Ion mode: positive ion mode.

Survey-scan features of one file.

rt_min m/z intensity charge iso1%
14.87 574.533 1.4e1 - -
14.87 109.520 9.1e0 - -
14.87 101.514 1.6e1 - -
14.87 338.354 1.5e1 - -
14.87 117.962 1.5e1 - -
14.87 185.986 8.1e0 - -
14.87 518.471 7.9e0 - -
14.88 554.571 1.9e1 - -
14.89 591.562 1.1e1 - -
14.89 666.699 8.1e0 - -
14.90 113.969 2.0e1 - -
14.90 594.600 1.7e1 - -
14.90 137.969 1.6e1 - -
14.90 546.506 1.4e1 - -
14.90 182.195 1.0e1 - -
14.91 496.483 2.3e1 - -
14.91 482.474 2.0e1 - -
14.91 580.589 1.9e1 - -
14.91 620.623 1.5e1 - -
14.92 536.519 2.7e1 - -
14.92 610.644 2.1e1 - -
14.92 480.464 1.9e1 - -
14.92 549.530 1.1e1 - -
14.92 637.653 1.0e1 - -
14.93 560.523 1.9e1 - -
14.93 494.812 1.8e1 - -
14.93 117.967 1.7e1 - -
14.93 183.968 1.3e1 - -
14.93 676.676 1.0e1 - -
14.93 172.990 7.1e0 - -
14.93 508.490 2.7e1 - -
14.93 592.587 2.3e1 - -
14.93 596.632 1.3e1 - -
14.93 304.898 1.0e1 - -
14.93 242.901 9.1e0 - -
14.94 568.586 1.9e1 - -
14.94 224.995 1.7e1 - -
14.94 595.601 1.2e1 - -
14.95 284.915 4.1e1 - -
14.95 564.560 2.1e1 - -
14.95 302.982 1.3e1 - -
14.95 638.311 1.0e1 - -
14.95 247.884 9.3e0 - -
14.95 579.558 9.1e0 - -
14.96 604.592 2.2e1 - -
14.96 109.525 1.0e1 - -
14.96 690.709 9.1e0 - -
14.96 619.606 9.1e0 - -
14.96 639.173 8.1e0 - -
14.97 241.893 3.4e1 - -
14.97 634.620 2.2e1 - -
14.97 618.595 1.9e1 - -
14.98 520.491 2.6e1 1 46
14.98 484.491 1.5e1 - -
14.98 662.679 1.4e1 - -
14.98 185.990 1.4e1 - -
14.98 492.447 1.7e1 - -
14.98 483.475 8.1e0 - -
14.99 676.663 1.5e1 - -
14.99 504.439 9.1e0 - -
14.99 128.956 7.1e0 - -
14.99 257.930 6.1e0 - -
15.00 138.978 2.3e1 - -
15.00 616.579 1.5e1 - -
15.01 142.994 3.5e1 - -
15.01 590.571 2.3e1 - -
15.01 244.892 2.0e1 - -
15.01 540.542 2.0e1 - -
15.01 624.643 1.6e1 - -
15.01 674.640 1.0e1 - -
15.01 666.720 7.1e0 - -
15.02 313.915 2.3e1 - -
15.02 154.969 1.6e1 - -
15.02 630.604 1.4e1 - -
15.02 575.539 1.3e1 - -
15.02 153.964 7.6e0 - -
15.03 618.602 1.8e1 - -
15.03 470.473 1.3e1 - -
15.03 665.679 1.0e1 - -
15.04 620.612 2.3e1 - -
15.04 596.602 1.8e1 - -
15.04 622.633 2.5e1 - -
15.04 536.529 2.4e1 - -
15.04 149.027 1.1e1 - -
15.04 163.993 6.1e0 - -
15.05 286.919 2.3e1 - -
15.05 498.505 2.1e1 - -
15.05 636.646 2.0e1 1 55
15.05 553.550 1.5e1 - -
15.05 543.220 9.1e0 - -
15.06 165.997 3.7e1 - -
15.06 102.137 1.5e1 - -
15.06 591.569 1.3e1 - -
15.06 704.688 1.1e1 - -
15.06 631.617 1.1e1 - -
15.06 110.948 8.6e0 - -
15.06 273.175 6.1e0 - -
15.07 594.594 2.5e1 - -
15.07 140.966 1.9e1 - -
15.07 113.519 1.6e1 - -
